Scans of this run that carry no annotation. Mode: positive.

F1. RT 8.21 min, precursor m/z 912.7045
(837.6889, 100)
(760.5876, 60)
(778.6142, 20)
(652.5399, 17)
(837.5544, 14)
(654.6155, 10)
(619.6018, 6)
(666.6420, 6)
(640.6223, 5)
(184.0736, 5)

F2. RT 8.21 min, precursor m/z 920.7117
(837.6861, 100)
(760.5828, 76)
(920.7072, 53)
(778.6087, 19)
(652.5481, 17)
(837.5509, 15)
(654.6196, 12)
(184.0733, 10)
(666.6456, 4)
(903.5125, 4)
(837.5071, 4)
(912.6830, 3)
(912.7277, 3)

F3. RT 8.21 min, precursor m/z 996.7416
(996.7449, 100)
(920.6972, 31)
(837.6788, 28)
(760.5923, 12)
(184.0731, 12)
(953.7380, 11)
(778.6241, 4)
(837.5543, 4)
(652.5378, 4)
(654.6230, 2)
(912.7076, 1)
(619.6112, 1)
(953.6003, 1)
(920.5831, 1)
(778.5860, 1)
(912.8079, 1)
(622.6239, 1)
(838.6656, 1)
(838.7094, 1)

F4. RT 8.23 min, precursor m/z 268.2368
(143.1574, 100)
(251.1933, 59)
(59.0504, 57)
(127.0915, 39)
(126.0665, 38)
(152.1108, 37)
(126.0991, 29)
(126.0892, 29)
(125.1037, 29)
(209.1608, 27)
(175.1317, 17)
(167.1592, 17)
(141.0964, 15)
(125.1108, 14)
(251.1797, 14)
(149.0255, 10)
(84.0789, 8)
(124.1102, 7)
(268.2347, 7)

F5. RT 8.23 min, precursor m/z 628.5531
(251.1853, 100)
(467.4074, 95)
(383.3280, 59)
(152.1047, 51)
(383.3063, 51)
(411.3367, 49)
(355.2751, 43)
(268.2422, 42)
(411.3519, 38)
(439.3751, 34)
(191.1559, 33)
(495.4377, 28)
(143.1567, 23)
(268.1272, 21)
(209.1612, 18)
(309.2801, 18)
(314.2856, 13)
(167.1492, 13)
(251.2069, 12)
(183.1714, 10)
(126.0910, 9)
(125.1045, 8)

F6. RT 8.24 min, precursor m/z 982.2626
(946.7302, 100)
(968.7115, 45)
(982.2590, 36)
(371.1021, 7)
(909.6392, 5)
(355.0686, 4)
(445.1223, 4)
(785.6438, 3)

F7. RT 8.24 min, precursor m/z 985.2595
(946.7331, 100)
(982.2639, 58)
(968.7144, 46)
(985.2576, 36)
(371.1018, 17)
(355.0712, 12)
(445.1196, 9)
(429.0837, 5)
(909.6315, 5)
(299.0616, 4)
(359.0323, 4)
(785.6422, 4)

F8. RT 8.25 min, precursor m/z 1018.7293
(1018.7313, 100)
(946.7267, 47)
(982.2638, 26)
(985.2611, 25)
(968.7136, 23)
(184.0726, 8)
(371.1033, 5)
(355.0711, 4)
(445.1229, 3)
(429.0867, 2)
(909.6340, 2)
(373.0992, 2)
(372.1008, 2)
(299.0614, 2)
(785.6368, 2)
(359.0316, 2)

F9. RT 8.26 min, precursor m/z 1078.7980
(1068.7451, 100)
(1009.6711, 32)
(885.6782, 26)
(1020.7422, 14)
(1078.7986, 5)

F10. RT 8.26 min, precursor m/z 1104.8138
(1046.7590, 100)
(1104.8131, 44)
(1068.7446, 14)
(1020.7498, 6)
(184.0726, 5)
(1009.6746, 3)

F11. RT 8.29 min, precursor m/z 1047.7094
(184.0723, 100)
(1044.4226, 57)
(185.0747, 29)
(651.5356, 11)
(1030.7913, 11)
(1043.7372, 6)
(972.7498, 5)
(124.9991, 5)
(737.5341, 5)
(282.2792, 5)
(1045.8466, 4)

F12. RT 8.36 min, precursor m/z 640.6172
(605.5514, 100)
(339.2897, 58)
(341.3055, 56)
(635.5016, 14)
(623.5605, 13)
(367.3220, 11)
(313.2737, 10)

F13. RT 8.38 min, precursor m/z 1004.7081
(998.7621, 100)
(1004.7155, 35)
(863.6943, 19)
(870.7022, 7)
(184.0724, 5)

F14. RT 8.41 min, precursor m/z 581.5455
(579.5361, 100)
(301.1421, 74)
(581.5448, 12)
(579.2955, 8)
(563.5410, 7)
(313.2733, 6)
(302.1444, 5)
(303.1463, 3)

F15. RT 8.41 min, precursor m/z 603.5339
(579.5371, 100)
(603.5320, 98)
(301.1417, 48)
(581.5480, 39)
(563.5482, 17)
(581.6093, 16)
(313.2739, 14)
(302.1452, 10)
(303.1490, 8)
(579.2859, 5)
(563.5939, 4)
(581.2896, 3)
(339.2922, 3)
(564.5703, 3)

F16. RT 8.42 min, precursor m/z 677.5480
(630.6204, 100)
(264.2694, 55)
(677.5485, 52)
(648.6312, 21)
(612.6073, 13)
(282.2797, 8)
(252.2685, 5)
(579.5312, 5)
(600.6096, 3)

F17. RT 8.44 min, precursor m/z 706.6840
(706.6838, 100)
(680.6682, 31)
(59.0626, 11)
(663.4554, 10)
(677.5510, 6)
(630.6221, 5)
(607.3903, 3)
(551.3334, 3)
(495.2652, 2)
(680.4848, 2)
(648.6326, 1)

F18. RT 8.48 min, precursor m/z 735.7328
(670.6073, 100)
(413.2634, 55)
(184.0733, 15)
(735.7273, 15)
(645.5555, 13)
(301.1432, 12)
(691.4114, 11)
(644.5962, 10)
(709.7060, 9)
(645.6002, 7)
(691.5859, 6)
(691.6157, 5)
(88.1121, 4)
(645.5205, 4)
(185.0764, 3)
(604.6008, 3)

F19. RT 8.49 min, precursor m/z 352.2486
(74.0975, 100)
(132.1378, 36)
(59.0550, 5)

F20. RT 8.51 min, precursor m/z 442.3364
(391.2840, 100)
(149.0233, 70)
(425.3087, 66)
(440.3193, 45)
(442.3397, 40)
(440.2844, 28)
(175.1321, 16)
(279.1555, 13)
(59.0510, 12)
(167.0323, 9)
(198.9930, 8)
(203.1308, 7)
(233.1735, 7)
(117.0907, 6)
(440.4532, 6)
(440.2173, 5)
(423.3473, 4)
(347.2430, 4)
(88.1154, 4)
(327.3033, 4)
(311.1103, 4)
(231.1599, 4)

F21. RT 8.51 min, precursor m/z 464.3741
(442.3395, 100)
(74.0976, 77)
(391.2877, 74)
(425.3099, 56)
(440.2895, 44)
(464.3732, 33)
(440.3309, 24)
(425.3277, 21)
(149.0236, 13)
(423.2586, 13)
(175.1366, 12)
(279.1681, 12)
(440.3138, 11)
(447.2792, 10)
(440.3586, 9)
(233.1756, 8)
(442.2713, 7)
(405.2723, 7)
(231.1517, 6)
(425.3692, 5)
(442.2293, 5)
(391.3217, 5)

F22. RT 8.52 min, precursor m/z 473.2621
(425.3147, 100)
(442.3374, 84)
(464.3728, 81)
(391.2802, 50)
(440.3141, 43)
(473.2585, 42)
(59.0618, 39)
(440.2847, 23)
(440.2222, 18)
(291.2202, 16)
(464.4812, 15)
(391.3047, 13)
(440.3553, 11)
(464.3228, 11)
(464.4265, 10)
(175.1334, 9)
(279.1613, 9)
(425.2633, 9)
(407.2523, 8)
(251.1913, 8)
(149.0201, 8)
(413.2615, 8)

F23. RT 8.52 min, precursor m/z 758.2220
(758.2242, 100)
(503.1092, 15)
(299.0627, 13)
(429.0902, 10)
(355.0714, 6)
(359.0296, 6)
(415.0384, 6)
(281.0520, 6)
(341.0189, 2)
(239.0952, 2)
(221.0847, 2)
(225.0419, 1)
(149.0447, 1)
(344.9767, 1)
(755.8087, 1)
(295.1032, 1)
(741.1981, 1)
(147.0649, 1)
(285.0092, 1)
(369.1239, 1)

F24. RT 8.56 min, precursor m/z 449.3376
(59.0625, 100)
(413.2674, 93)
(449.3380, 34)
(301.1430, 18)
(429.2331, 4)

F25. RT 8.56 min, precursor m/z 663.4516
(413.2661, 100)
(449.3387, 59)
(663.4538, 37)
(301.1400, 20)
(551.3289, 11)
(495.2619, 10)
(607.3950, 8)
(429.2397, 7)
(607.3735, 5)
(380.2882, 3)

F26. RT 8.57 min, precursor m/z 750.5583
(750.5551, 100)
(384.3347, 95)
(367.2702, 44)
(88.1117, 28)
(302.1480, 16)
(233.1731, 10)
(384.2856, 7)
(175.1302, 7)
(384.1914, 4)

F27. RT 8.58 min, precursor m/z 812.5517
(750.5557, 100)
(812.5508, 39)
(801.2441, 39)
(627.5318, 31)
(384.3318, 25)
(367.2646, 18)
(801.2756, 14)
(801.5571, 13)
(219.1720, 10)
(302.1482, 8)
(750.7227, 6)
(801.6932, 6)
(801.6511, 6)
(609.5259, 5)
(184.0743, 5)
(750.6554, 5)
(801.5962, 4)
(392.2903, 3)

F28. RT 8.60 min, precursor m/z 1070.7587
(1070.7579, 100)
(1011.6857, 20)
(887.6920, 12)
(1048.7808, 8)
(1067.3416, 2)
(865.7104, 1)
(184.0732, 1)
(1012.6840, 1)

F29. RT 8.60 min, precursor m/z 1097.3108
(1070.7604, 100)
(1011.6860, 36)
(887.6931, 27)
(1097.3079, 11)
(1071.7646, 5)

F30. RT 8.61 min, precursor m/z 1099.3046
(1070.7565, 100)
(1099.3071, 60)
(1097.2974, 44)
(1097.7783, 44)
(1011.6860, 23)
(887.6942, 15)
(1038.7043, 4)

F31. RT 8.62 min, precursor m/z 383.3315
(149.0218, 100)
(383.3282, 95)
(301.1390, 48)
(181.9842, 6)
(135.1147, 6)
(181.9763, 5)
(81.0699, 4)
(135.0869, 3)
(205.0197, 3)

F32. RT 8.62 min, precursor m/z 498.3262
(383.3299, 100)
(301.1427, 43)
(149.0222, 36)
(498.3285, 9)
(181.9837, 6)
(383.2224, 4)
(205.0183, 4)
(205.9874, 3)

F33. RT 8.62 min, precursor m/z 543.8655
(367.1936, 100)
(383.3308, 98)
(301.1402, 48)
(537.3983, 25)
(498.3280, 23)
(149.0218, 18)
(498.3576, 8)
(124.9977, 6)
(163.0154, 6)
(181.9767, 5)
(498.4005, 5)
(184.0808, 4)
(157.1017, 4)
(537.4466, 3)
(368.1897, 3)

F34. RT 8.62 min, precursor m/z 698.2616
(367.1936, 100)
(383.3331, 41)
(301.1359, 16)
(537.4019, 15)
(550.3316, 11)
(698.2665, 11)
(498.3333, 8)
(239.0946, 5)
(149.0215, 4)
(369.3520, 4)
(295.0980, 3)

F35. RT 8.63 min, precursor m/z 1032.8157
(996.7430, 100)
(974.7581, 37)
(1032.8142, 14)
(937.6665, 11)
(813.6749, 8)

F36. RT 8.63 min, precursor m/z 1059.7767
(996.7444, 100)
(974.7619, 86)
(1048.7743, 49)
(1032.8080, 23)
(1001.7826, 19)
(1049.7883, 15)
(937.6700, 10)
(184.0721, 9)
(813.6782, 7)
(1011.6819, 3)

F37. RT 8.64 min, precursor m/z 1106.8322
(1048.7734, 100)
(1074.7928, 73)
(1106.8279, 39)
(184.0724, 8)

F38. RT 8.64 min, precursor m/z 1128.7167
(1048.7795, 100)
(1106.8315, 16)
(1074.7970, 11)
(1128.7284, 9)
(184.0718, 4)

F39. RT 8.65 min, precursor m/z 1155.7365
(1048.7773, 100)
(1155.7379, 84)
(1070.7529, 24)
(1077.8064, 24)
(1135.8657, 15)
(1128.7247, 7)
(1106.8351, 4)
(1097.7714, 4)
(1135.7019, 4)

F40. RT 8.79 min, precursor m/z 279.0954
(149.0229, 100)
(205.0855, 15)
(121.0283, 11)
(149.8222, 3)

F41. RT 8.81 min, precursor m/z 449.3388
(59.0623, 100)
(301.1400, 51)
(449.3387, 46)
(383.3327, 44)

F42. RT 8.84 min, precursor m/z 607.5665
(607.5685, 100)
(301.1415, 67)
(579.5354, 16)
(579.2929, 8)
(492.4015, 3)

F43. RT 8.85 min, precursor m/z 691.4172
(413.2663, 100)
(647.5585, 76)
(301.1410, 40)
(634.6454, 27)
(652.5969, 24)
(649.5647, 21)
(691.4124, 20)
(607.5690, 18)
(683.6443, 11)
(652.6547, 6)
(265.2733, 5)
(264.2668, 4)

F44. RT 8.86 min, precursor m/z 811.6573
(413.2658, 100)
(647.5593, 44)
(301.1399, 26)
(691.4235, 23)
(744.6020, 18)
(652.5975, 14)
(649.5745, 14)
(607.5669, 13)
(634.6406, 12)
(184.0716, 8)
(744.6567, 7)
(683.6724, 5)
(647.6085, 4)
(197.0830, 4)
(691.6756, 3)
(744.9962, 3)
(652.6570, 3)

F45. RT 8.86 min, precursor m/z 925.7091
(413.2700, 100)
(811.6048, 87)
(647.5604, 64)
(691.4279, 38)
(301.1383, 23)
(634.6398, 19)
(184.0741, 17)
(744.5676, 16)
(652.5865, 16)
(649.5573, 13)
(683.6631, 11)
(691.6903, 9)
(607.5617, 9)
(811.5333, 8)
(811.7852, 7)
(649.5844, 7)
(811.4412, 7)
(628.5398, 7)
(652.6618, 7)
(683.6002, 6)
(811.7556, 6)
(744.7037, 6)

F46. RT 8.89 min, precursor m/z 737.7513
(672.6264, 100)
(708.6996, 92)
(737.7458, 29)
(632.6363, 13)
(88.1128, 7)
(650.6442, 5)

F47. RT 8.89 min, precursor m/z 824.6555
(672.6289, 100)
(708.6966, 80)
(737.7481, 58)
(824.6604, 49)
(632.6393, 16)
(737.5800, 14)
(737.6221, 9)
(737.5295, 7)
(737.6772, 6)
(702.5746, 5)
(650.6444, 5)
(720.5815, 5)
(579.5387, 4)
(708.4315, 4)
(708.6140, 3)

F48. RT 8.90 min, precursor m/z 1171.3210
(1171.3245, 100)
(824.6643, 24)
(672.6290, 22)
(708.6967, 20)
(737.7453, 14)
(59.0625, 5)
(632.6429, 4)
(737.5856, 3)
(824.7357, 3)
(824.5475, 2)
(824.7762, 2)
(737.6442, 1)
(551.4243, 1)
(737.5515, 1)
(702.6032, 1)
(720.5850, 1)
(226.1101, 1)
(650.6306, 1)
(720.5081, 1)

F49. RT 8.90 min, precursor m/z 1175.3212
(1171.3274, 100)
(1175.3214, 48)
(672.6302, 11)
(824.6592, 10)
(708.6951, 9)
(737.7570, 6)
(1172.3364, 4)
(1171.8455, 4)

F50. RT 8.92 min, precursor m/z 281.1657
(151.0279, 100)
(150.0261, 84)
(149.0225, 59)
(207.0907, 17)
(281.1662, 12)
(132.1375, 7)
(206.0885, 7)
(122.0312, 4)
(123.0339, 3)

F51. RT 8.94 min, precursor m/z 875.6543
(599.5027, 100)
(875.6540, 85)
(366.2637, 16)
(59.0623, 11)
(788.6191, 6)

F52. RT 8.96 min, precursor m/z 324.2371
(309.2428, 100)
(289.1998, 91)
(87.0469, 69)
(59.0518, 60)
(115.0768, 47)
(149.0327, 36)
(101.0577, 32)
(59.0635, 27)
(309.2303, 26)
(173.1151, 26)
(115.0674, 24)
(231.1567, 23)
(184.1138, 20)
(57.0348, 18)
(82.8999, 18)
(97.0668, 15)
(88.1083, 14)
(127.0856, 11)
(289.2281, 8)
(267.1187, 8)

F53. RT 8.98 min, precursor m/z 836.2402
(836.2387, 100)
(832.2418, 53)
(355.0698, 18)
(651.5320, 15)
(357.0664, 9)
(299.0616, 7)
(356.0700, 4)
(239.0937, 4)
(358.0655, 3)
(429.0895, 3)
(503.1081, 3)
(415.0367, 3)
(359.0284, 2)
(359.0629, 2)
(301.0583, 2)

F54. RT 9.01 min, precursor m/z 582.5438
(478.3911, 100)
(383.3340, 46)
(449.3396, 39)
(301.1400, 22)
(309.2787, 16)
(582.5392, 12)
(281.2479, 8)
(337.2969, 3)
(449.3705, 3)

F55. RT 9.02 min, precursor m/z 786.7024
(760.5826, 100)
(647.4574, 60)
(782.5668, 41)
(184.0734, 16)
(786.7037, 12)
(757.6364, 6)
(757.6841, 3)
(757.5671, 3)
(723.5015, 3)
(760.6739, 3)

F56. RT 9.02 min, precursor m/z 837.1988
(819.6291, 100)
(760.5792, 15)
(647.4579, 7)
(782.5678, 5)
(786.6077, 5)
(652.5363, 4)

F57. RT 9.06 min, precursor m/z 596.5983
(149.0226, 100)
(391.2835, 47)
(596.6013, 33)
(470.3370, 11)
(279.1610, 10)
(167.0337, 7)
(301.1453, 6)
(470.4739, 5)
(312.3195, 4)
(579.5639, 3)

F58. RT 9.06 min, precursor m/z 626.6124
(596.5984, 100)
(391.2820, 59)
(149.0238, 57)
(626.6082, 25)
(470.3350, 14)
(596.4977, 11)
(311.2931, 11)
(279.1599, 9)
(312.3306, 7)
(301.1436, 7)
(453.3106, 6)
(579.5786, 6)
(295.2331, 6)
(327.2531, 5)
(309.2419, 4)
(167.0355, 4)
(340.3584, 4)
(470.2704, 3)
(609.6249, 3)

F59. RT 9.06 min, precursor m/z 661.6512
(626.6165, 100)
(596.6032, 49)
(391.2857, 25)
(626.5102, 14)
(149.0240, 14)
(360.3510, 8)
(626.5377, 6)
(301.1404, 6)
(279.1544, 6)
(346.3341, 6)
(470.3297, 5)
(311.2882, 4)
(470.3478, 4)
(167.0313, 4)
(327.2482, 4)
(309.2441, 3)
(596.3500, 3)
(579.5796, 3)
(626.4374, 3)

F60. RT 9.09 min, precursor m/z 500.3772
(500.3788, 100)
(483.3540, 52)
(442.3332, 46)
(175.1312, 43)
(425.3097, 37)
(59.0499, 16)
(233.1745, 12)
(205.9838, 9)
(251.1826, 8)
(425.3329, 8)
(117.0927, 7)
(442.3073, 6)
(291.2149, 6)
(309.2300, 5)
(349.2583, 4)
(498.7830, 4)
(205.0054, 3)
(442.3947, 3)
(407.2943, 3)
(173.1107, 3)
(357.1527, 3)
(181.9894, 3)

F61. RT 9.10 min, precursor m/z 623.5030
(301.1411, 100)
(623.5044, 23)
(579.5353, 22)
(579.2931, 13)

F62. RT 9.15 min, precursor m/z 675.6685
(640.6257, 100)
(360.3502, 62)
(642.2885, 23)
(642.4750, 18)
(642.0876, 16)
(675.6639, 14)
(642.6664, 13)
(641.6884, 11)
(658.6379, 9)
(642.8812, 7)
(638.5887, 6)
(641.9180, 4)
(281.2830, 4)

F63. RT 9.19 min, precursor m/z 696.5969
(696.5977, 100)
(640.6312, 54)
(360.3534, 11)
(581.5425, 3)

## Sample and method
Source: Mus musculus
Sample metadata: time: 1 year old; method: QTOF positive mode; sex: female; material: retinal tissue
Project: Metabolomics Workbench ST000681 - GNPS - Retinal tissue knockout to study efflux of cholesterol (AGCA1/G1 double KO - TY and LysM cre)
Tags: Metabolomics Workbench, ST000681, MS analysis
